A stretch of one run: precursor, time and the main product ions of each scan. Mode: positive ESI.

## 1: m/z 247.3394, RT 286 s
m/z 229.112 (I=10000)
m/z 217.145 (I=2673)
m/z 211.098 (I=3093)
m/z 201.074 (I=4011)
m/z 189.112 (I=3604)
m/z 175.187 (I=2268)
m/z 173.096 (I=3809)
m/z 159.056 (I=2441)
m/z 145.139 (I=2472)
m/z 139.075 (I=2502)

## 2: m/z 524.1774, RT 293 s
m/z 509.968 (I=2603)
m/z 508.986 (I=10000)
m/z 507.079 (I=1943)
m/z 506.022 (I=1957)
m/z 495.001 (I=1862)
m/z 493.994 (I=3337)
m/z 492.946 (I=1340)
m/z 492.005 (I=3159)
m/z 480.985 (I=2117)
m/z 479.969 (I=2208)

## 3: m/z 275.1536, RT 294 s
m/z 257.045 (I=10000)
m/z 256.104 (I=1549)
m/z 255.106 (I=2781)
m/z 246.202 (I=1902)
m/z 245.120 (I=2043)
m/z 231.004 (I=1178)
m/z 229.109 (I=2542)
m/z 165.041 (I=4229)
m/z 137.055 (I=1342)
m/z 111.090 (I=3652)

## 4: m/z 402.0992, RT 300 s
m/z 392.676 (I=10000)
m/z 386.948 (I=5518)
m/z 385.106 (I=3171)
m/z 384.173 (I=3696)
m/z 383.121 (I=4924)
m/z 382.094 (I=5518)
m/z 372.985 (I=2876)
m/z 369.973 (I=6064)
m/z 357.004 (I=5190)
m/z 241.941 (I=3035)

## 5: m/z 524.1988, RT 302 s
m/z 510.009 (I=1952)
m/z 508.982 (I=10000)
m/z 508.019 (I=2216)
m/z 507.146 (I=2101)
m/z 506.012 (I=3823)
m/z 505.128 (I=2421)
m/z 496.026 (I=2189)
m/z 493.938 (I=3171)
m/z 491.962 (I=3926)
m/z 481.039 (I=2103)

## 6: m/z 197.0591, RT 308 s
m/z 185.991 (I=1499)
m/z 178.079 (I=3843)
m/z 177.132 (I=4614)
m/z 165.038 (I=2969)
m/z 164.868 (I=2969)
m/z 153.090 (I=7134)
m/z 137.108 (I=10000)
m/z 136.116 (I=1665)
m/z 123.022 (I=2456)
m/z 118.087 (I=1262)

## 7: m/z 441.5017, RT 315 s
m/z 425.127 (I=1888)
m/z 424.115 (I=3508)
m/z 423.104 (I=10000)
m/z 405.089 (I=3269)
m/z 395.095 (I=1703)
m/z 383.038 (I=2484)
m/z 381.087 (I=1584)
m/z 329.071 (I=4358)
m/z 311.075 (I=1205)
m/z 215.027 (I=1338)

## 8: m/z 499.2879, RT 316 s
m/z 483.099 (I=5000)
m/z 482.125 (I=4028)
m/z 481.086 (I=10000)
m/z 480.122 (I=1788)
m/z 465.041 (I=804)
m/z 463.090 (I=1423)
m/z 455.088 (I=941)
m/z 441.032 (I=717)
m/z 330.974 (I=528)
m/z 329.113 (I=1035)

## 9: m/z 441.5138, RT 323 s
m/z 425.105 (I=3972)
m/z 424.129 (I=2556)
m/z 423.105 (I=10000)
m/z 422.133 (I=925)
m/z 407.094 (I=1150)
m/z 405.093 (I=3352)
m/z 395.085 (I=1097)
m/z 381.140 (I=1375)
m/z 313.132 (I=1043)
m/z 261.113 (I=1065)

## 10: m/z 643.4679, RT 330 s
m/z 626.218 (I=625)
m/z 625.247 (I=2181)
m/z 412.207 (I=1311)
m/z 411.196 (I=10000)
m/z 322.155 (I=964)
m/z 209.092 (I=392)
m/z 203.153 (I=606)

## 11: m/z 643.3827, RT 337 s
m/z 627.054 (I=1320)
m/z 626.068 (I=1191)
m/z 625.233 (I=4280)
m/z 615.040 (I=547)
m/z 586.073 (I=513)
m/z 412.222 (I=2334)
m/z 411.211 (I=10000)
m/z 322.111 (I=1294)
m/z 209.120 (I=956)
m/z 203.123 (I=1255)

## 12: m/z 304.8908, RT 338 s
m/z 287.048 (I=3501)
m/z 285.022 (I=1554)
m/z 263.051 (I=10000)
m/z 261.069 (I=961)
m/z 259.111 (I=769)
m/z 257.090 (I=793)
m/z 245.022 (I=1086)
m/z 191.038 (I=1708)
m/z 177.051 (I=1488)
m/z 141.036 (I=1243)

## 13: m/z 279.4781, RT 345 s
m/z 261.024 (I=1608)
m/z 222.062 (I=854)
m/z 221.051 (I=10000)
m/z 219.063 (I=1915)
m/z 203.099 (I=980)
m/z 153.049 (I=1447)

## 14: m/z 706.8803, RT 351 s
m/z 562.273 (I=625)
m/z 561.331 (I=3401)
m/z 560.344 (I=10000)
m/z 399.301 (I=601)
m/z 398.320 (I=3335)
m/z 380.335 (I=681)

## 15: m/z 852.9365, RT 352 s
m/z 708.443 (I=831)
m/z 707.369 (I=4558)
m/z 706.417 (I=10000)
m/z 560.304 (I=478)
m/z 399.291 (I=917)
m/z 398.315 (I=1654)

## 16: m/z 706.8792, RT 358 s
m/z 690.093 (I=443)
m/z 562.329 (I=775)
m/z 561.325 (I=3362)
m/z 560.360 (I=10000)
m/z 399.258 (I=1236)
m/z 398.300 (I=3013)
m/z 381.334 (I=308)
m/z 380.308 (I=438)

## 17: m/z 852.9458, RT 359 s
m/z 850.492 (I=550)
m/z 835.110 (I=703)
m/z 834.126 (I=1199)
m/z 832.191 (I=645)
m/z 708.422 (I=690)
m/z 707.389 (I=4661)
m/z 706.422 (I=10000)
m/z 687.024 (I=681)
m/z 685.978 (I=624)
m/z 398.318 (I=1877)

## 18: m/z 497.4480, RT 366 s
m/z 481.129 (I=9712)
m/z 480.092 (I=2935)
m/z 479.076 (I=10000)
m/z 478.072 (I=3208)
m/z 463.125 (I=3149)
m/z 461.019 (I=1755)
m/z 363.030 (I=4192)
m/z 347.047 (I=1714)
m/z 345.016 (I=9688)
m/z 329.043 (I=2622)

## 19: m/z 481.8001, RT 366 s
m/z 465.101 (I=1558)
m/z 463.103 (I=889)
m/z 447.101 (I=815)
m/z 330.970 (I=640)
m/z 330.016 (I=2028)
m/z 329.024 (I=10000)
m/z 301.042 (I=758)

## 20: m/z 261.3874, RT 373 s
m/z 232.064 (I=452)
m/z 220.122 (I=506)
m/z 219.074 (I=10000)
m/z 203.062 (I=805)
m/z 201.068 (I=1000)
m/z 177.036 (I=435)
m/z 175.023 (I=2000)
m/z 173.104 (I=936)
m/z 165.018 (I=408)
m/z 147.162 (I=373)

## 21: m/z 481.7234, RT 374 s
m/z 465.080 (I=10000)
m/z 464.087 (I=1552)
m/z 463.080 (I=6494)
m/z 447.102 (I=4624)
m/z 445.076 (I=1879)
m/z 429.101 (I=1604)
m/z 419.172 (I=1613)
m/z 329.036 (I=4771)
m/z 300.967 (I=1412)
m/z 299.032 (I=1737)

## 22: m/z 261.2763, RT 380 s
m/z 243.062 (I=558)
m/z 241.146 (I=706)
m/z 231.046 (I=3074)
m/z 219.049 (I=10000)
m/z 217.182 (I=573)
m/z 204.044 (I=941)
m/z 203.123 (I=1268)
m/z 201.002 (I=717)
m/z 189.955 (I=480)
m/z 175.060 (I=1332)

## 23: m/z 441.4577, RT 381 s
m/z 425.168 (I=7622)
m/z 424.113 (I=3042)
m/z 423.121 (I=10000)
m/z 422.138 (I=3081)
m/z 407.134 (I=2444)
m/z 405.176 (I=2434)
m/z 398.071 (I=1017)
m/z 397.198 (I=2003)
m/z 287.052 (I=2432)
m/z 273.092 (I=3098)

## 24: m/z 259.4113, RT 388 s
m/z 243.928 (I=3181)
m/z 241.099 (I=7632)
m/z 231.029 (I=6855)
m/z 215.991 (I=1298)
m/z 213.045 (I=2791)
m/z 191.153 (I=1932)
m/z 185.021 (I=2052)
m/z 173.970 (I=10000)
m/z 165.073 (I=2976)

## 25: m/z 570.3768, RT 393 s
m/z 553.116 (I=1483)
m/z 551.167 (I=1296)
m/z 545.060 (I=1163)
m/z 541.933 (I=1197)
m/z 525.078 (I=1250)
m/z 516.026 (I=1830)
m/z 515.004 (I=10000)
m/z 445.079 (I=2125)
m/z 418.105 (I=1969)
m/z 400.061 (I=1219)

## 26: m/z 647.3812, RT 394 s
m/z 630.232 (I=2333)
m/z 629.300 (I=7534)
m/z 619.305 (I=1434)
m/z 611.310 (I=1009)
m/z 604.257 (I=2996)
m/z 603.291 (I=10000)
m/z 601.315 (I=1534)
m/z 585.277 (I=1920)
m/z 557.323 (I=1898)
m/z 500.295 (I=668)

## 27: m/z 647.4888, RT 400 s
m/z 630.273 (I=3086)
m/z 629.287 (I=9023)
m/z 619.296 (I=2296)
m/z 611.279 (I=1248)
m/z 604.312 (I=4216)
m/z 603.282 (I=10000)
m/z 601.325 (I=1769)
m/z 585.304 (I=1537)
m/z 558.277 (I=1113)
m/z 557.302 (I=2568)

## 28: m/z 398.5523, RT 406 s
m/z 383.300 (I=5098)
m/z 382.251 (I=4360)
m/z 380.303 (I=3259)
m/z 328.297 (I=2966)
m/z 327.290 (I=10000)
m/z 253.165 (I=5396)
m/z 171.145 (I=4800)
m/z 159.077 (I=3604)
m/z 157.102 (I=7095)
m/z 142.134 (I=2854)

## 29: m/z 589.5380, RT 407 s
m/z 476.247 (I=695)
m/z 394.168 (I=818)
m/z 393.168 (I=6128)
m/z 381.173 (I=1967)
m/z 323.125 (I=1661)
m/z 322.137 (I=10000)
m/z 294.162 (I=758)
m/z 268.093 (I=702)
m/z 209.091 (I=1595)
m/z 181.168 (I=1074)

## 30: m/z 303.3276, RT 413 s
m/z 286.142 (I=1731)
m/z 285.119 (I=10000)
m/z 260.072 (I=1197)
m/z 259.111 (I=7300)
m/z 241.185 (I=301)
m/z 177.075 (I=1377)
m/z 166.108 (I=525)
m/z 165.045 (I=8228)
m/z 137.121 (I=1245)
m/z 121.120 (I=484)

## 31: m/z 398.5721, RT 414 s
m/z 382.018 (I=870)
m/z 381.123 (I=875)
m/z 379.092 (I=1422)
m/z 354.034 (I=3010)
m/z 353.063 (I=10000)
m/z 339.123 (I=586)
m/z 327.173 (I=751)
m/z 310.150 (I=589)
m/z 147.064 (I=722)
m/z 131.085 (I=960)

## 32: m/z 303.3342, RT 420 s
m/z 286.146 (I=1733)
m/z 285.142 (I=8701)
m/z 260.075 (I=1263)
m/z 259.122 (I=8071)
m/z 221.121 (I=321)
m/z 177.049 (I=1093)
m/z 166.041 (I=762)
m/z 165.063 (I=10000)
m/z 137.088 (I=899)

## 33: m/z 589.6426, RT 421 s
m/z 394.298 (I=554)
m/z 393.185 (I=4973)
m/z 382.114 (I=646)
m/z 381.185 (I=1998)
m/z 324.091 (I=535)
m/z 323.123 (I=998)
m/z 322.123 (I=10000)
m/z 268.105 (I=1288)
m/z 209.093 (I=1584)
m/z 181.138 (I=1405)

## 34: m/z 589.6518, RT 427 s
m/z 573.090 (I=1300)
m/z 571.072 (I=839)
m/z 506.247 (I=5654)
m/z 437.091 (I=1228)
m/z 393.189 (I=10000)
m/z 381.291 (I=1121)
m/z 323.153 (I=1157)
m/z 322.165 (I=9980)
m/z 268.163 (I=836)
m/z 209.127 (I=1289)

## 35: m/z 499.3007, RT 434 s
m/z 482.110 (I=662)
m/z 481.096 (I=2917)
m/z 463.074 (I=374)
m/z 456.158 (I=624)
m/z 455.141 (I=3923)
m/z 439.206 (I=524)
m/z 438.170 (I=2605)
m/z 437.173 (I=10000)
m/z 419.182 (I=352)
m/z 285.165 (I=864)

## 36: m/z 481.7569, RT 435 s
m/z 465.129 (I=5205)
m/z 463.126 (I=4761)
m/z 447.150 (I=2059)
m/z 437.142 (I=1329)
m/z 436.140 (I=2942)
m/z 435.126 (I=10000)
m/z 409.198 (I=1427)
m/z 391.169 (I=3264)
m/z 191.048 (I=2656)
m/z 165.048 (I=1232)

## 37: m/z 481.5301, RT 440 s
m/z 465.141 (I=1888)
m/z 464.119 (I=2477)
m/z 463.131 (I=10000)
m/z 449.144 (I=1653)
m/z 437.134 (I=1678)
m/z 435.180 (I=1302)
m/z 421.164 (I=2192)
m/z 419.179 (I=2742)
m/z 395.201 (I=1296)
m/z 325.100 (I=2323)

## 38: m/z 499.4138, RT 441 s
m/z 482.150 (I=2131)
m/z 481.157 (I=7817)
m/z 463.150 (I=1004)
m/z 456.131 (I=962)
m/z 455.142 (I=3074)
m/z 439.209 (I=747)
m/z 438.179 (I=2849)
m/z 437.162 (I=10000)
m/z 286.156 (I=1477)
m/z 285.140 (I=7217)

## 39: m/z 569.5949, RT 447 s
m/z 511.261 (I=556)
m/z 510.274 (I=2888)
m/z 509.291 (I=10000)
m/z 353.188 (I=1732)

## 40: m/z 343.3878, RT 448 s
m/z 326.134 (I=1691)
m/z 325.145 (I=10000)
m/z 299.212 (I=451)
m/z 297.100 (I=665)
m/z 284.089 (I=543)
m/z 283.117 (I=2253)
m/z 215.032 (I=583)
m/z 191.027 (I=1721)
m/z 177.070 (I=657)
m/z 165.096 (I=543)

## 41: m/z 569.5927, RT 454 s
m/z 511.274 (I=611)
m/z 510.274 (I=3010)
m/z 509.287 (I=10000)
m/z 353.194 (I=1122)

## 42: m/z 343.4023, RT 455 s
m/z 326.142 (I=2073)
m/z 325.106 (I=10000)
m/z 299.169 (I=487)
m/z 283.110 (I=1649)
m/z 215.041 (I=549)
m/z 191.087 (I=1825)
m/z 189.015 (I=344)
m/z 177.048 (I=865)
m/z 165.041 (I=511)
m/z 135.129 (I=330)

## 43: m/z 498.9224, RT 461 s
m/z 482.152 (I=1096)
m/z 481.092 (I=3494)
m/z 479.121 (I=1777)
m/z 453.131 (I=2524)
m/z 438.162 (I=2993)
m/z 437.156 (I=7012)
m/z 435.167 (I=1284)
m/z 286.156 (I=1364)
m/z 285.132 (I=10000)
m/z 191.040 (I=1357)

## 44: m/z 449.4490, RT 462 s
m/z 433.098 (I=957)
m/z 432.146 (I=1871)
m/z 431.150 (I=10000)
m/z 422.176 (I=2091)
m/z 421.158 (I=4648)
m/z 403.135 (I=1403)
m/z 297.066 (I=949)
m/z 285.109 (I=3904)
m/z 283.123 (I=920)
m/z 191.041 (I=4221)

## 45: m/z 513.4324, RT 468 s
m/z 496.162 (I=2856)
m/z 495.166 (I=10000)
m/z 483.173 (I=309)
m/z 482.139 (I=2155)
m/z 481.149 (I=6904)
m/z 465.130 (I=676)
m/z 464.134 (I=2996)
m/z 463.125 (I=8662)
m/z 437.156 (I=338)

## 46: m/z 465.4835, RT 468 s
m/z 449.151 (I=7153)
m/z 448.178 (I=2391)
m/z 447.152 (I=6880)
m/z 326.107 (I=2375)
m/z 325.134 (I=10000)
m/z 297.110 (I=1027)
m/z 285.137 (I=4744)
m/z 283.169 (I=1022)
m/z 191.056 (I=3340)
m/z 165.071 (I=1373)

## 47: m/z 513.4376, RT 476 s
m/z 497.125 (I=746)
m/z 496.158 (I=3135)
m/z 495.137 (I=10000)
m/z 482.151 (I=2230)
m/z 481.119 (I=7461)
m/z 469.185 (I=550)
m/z 465.176 (I=567)
m/z 464.178 (I=3723)
m/z 463.150 (I=7266)
m/z 437.177 (I=926)

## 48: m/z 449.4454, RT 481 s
m/z 432.154 (I=2041)
m/z 431.130 (I=7773)
m/z 421.193 (I=3325)
m/z 403.133 (I=1865)
m/z 297.118 (I=1953)
m/z 286.137 (I=2059)
m/z 285.135 (I=10000)
m/z 283.120 (I=1462)
m/z 191.028 (I=6602)
m/z 163.092 (I=1316)

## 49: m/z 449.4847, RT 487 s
m/z 432.121 (I=3689)
m/z 431.147 (I=9824)
m/z 421.180 (I=4158)
m/z 403.121 (I=1556)
m/z 297.119 (I=2756)
m/z 286.188 (I=1837)
m/z 285.145 (I=10000)
m/z 283.131 (I=1539)
m/z 191.066 (I=7827)
m/z 177.074 (I=1475)

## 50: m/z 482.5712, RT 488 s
m/z 466.137 (I=2084)
m/z 465.128 (I=9473)
m/z 464.114 (I=1836)
m/z 463.139 (I=7446)
m/z 437.179 (I=6567)
m/z 422.177 (I=2406)
m/z 421.173 (I=7642)
m/z 396.168 (I=1870)
m/z 395.206 (I=10000)
m/z 285.134 (I=3638)

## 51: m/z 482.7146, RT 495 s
m/z 465.136 (I=5942)
m/z 464.167 (I=2061)
m/z 463.140 (I=10000)
m/z 449.165 (I=1747)
m/z 438.151 (I=1755)
m/z 437.178 (I=5835)
m/z 422.184 (I=1526)
m/z 421.168 (I=5479)
m/z 395.196 (I=6367)
m/z 285.141 (I=3101)

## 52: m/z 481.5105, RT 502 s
m/z 463.142 (I=8857)
m/z 449.138 (I=3860)
m/z 422.139 (I=2869)
m/z 421.119 (I=10000)
m/z 411.164 (I=7983)
m/z 395.160 (I=8325)
m/z 393.125 (I=9375)
m/z 275.146 (I=3645)
m/z 191.063 (I=9907)
m/z 165.067 (I=2881)

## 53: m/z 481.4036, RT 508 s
m/z 465.162 (I=345)
m/z 464.150 (I=3037)
m/z 463.140 (I=10000)
m/z 450.216 (I=328)
m/z 449.182 (I=1214)
m/z 437.203 (I=336)
m/z 422.153 (I=314)
m/z 421.150 (I=574)
m/z 191.076 (I=393)

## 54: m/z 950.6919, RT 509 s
m/z 787.152 (I=4539)
m/z 786.215 (I=10000)
m/z 785.289 (I=410)
m/z 784.337 (I=475)
m/z 666.035 (I=619)
m/z 623.141 (I=565)
m/z 622.189 (I=1123)
m/z 503.116 (I=550)
m/z 502.091 (I=398)

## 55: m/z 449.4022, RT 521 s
m/z 432.129 (I=3247)
m/z 431.134 (I=10000)
m/z 422.224 (I=339)
m/z 421.163 (I=858)
m/z 297.109 (I=365)
m/z 286.144 (I=514)
m/z 285.117 (I=2200)
m/z 283.172 (I=309)
m/z 245.149 (I=346)
m/z 191.052 (I=1531)

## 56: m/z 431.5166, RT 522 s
m/z 415.161 (I=3750)
m/z 413.183 (I=6035)
m/z 403.149 (I=10000)
m/z 385.125 (I=3020)
m/z 375.179 (I=4385)
m/z 285.131 (I=5376)
m/z 267.116 (I=2394)
m/z 266.101 (I=2000)
m/z 239.043 (I=2061)
m/z 191.079 (I=3025)

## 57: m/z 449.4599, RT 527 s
m/z 432.195 (I=1593)
m/z 431.145 (I=6323)
m/z 421.150 (I=2325)
m/z 297.131 (I=1432)
m/z 286.143 (I=1868)
m/z 285.129 (I=10000)
m/z 284.146 (I=990)
m/z 283.104 (I=1331)
m/z 191.088 (I=5605)
m/z 165.079 (I=1227)

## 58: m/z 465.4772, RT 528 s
m/z 449.141 (I=10000)
m/z 448.148 (I=557)
m/z 447.128 (I=2311)
m/z 446.281 (I=3203)
m/z 437.136 (I=467)
m/z 431.145 (I=362)
m/z 421.177 (I=454)
m/z 285.085 (I=892)
m/z 191.032 (I=1033)

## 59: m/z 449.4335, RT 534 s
m/z 432.056 (I=2157)
m/z 431.134 (I=7915)
m/z 422.173 (I=2340)
m/z 421.205 (I=6553)
m/z 297.100 (I=2356)
m/z 286.096 (I=2473)
m/z 285.120 (I=10000)
m/z 191.056 (I=6631)
m/z 189.018 (I=1757)
m/z 164.987 (I=1309)

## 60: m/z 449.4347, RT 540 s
m/z 432.135 (I=2201)
m/z 431.127 (I=6870)
m/z 421.167 (I=3179)
m/z 297.085 (I=1614)
m/z 286.107 (I=1907)
m/z 285.138 (I=10000)
m/z 284.146 (I=1151)
m/z 283.128 (I=1462)
m/z 191.062 (I=5474)
m/z 177.063 (I=1197)

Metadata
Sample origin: Fungi
Instrument: amaZon X
Preparation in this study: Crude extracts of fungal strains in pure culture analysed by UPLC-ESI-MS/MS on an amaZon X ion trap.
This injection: method: UPLC-ESI-MS/MS, amaZon X; material: crude extract of pure fungal culture; setting: root endosphere isolate
Project: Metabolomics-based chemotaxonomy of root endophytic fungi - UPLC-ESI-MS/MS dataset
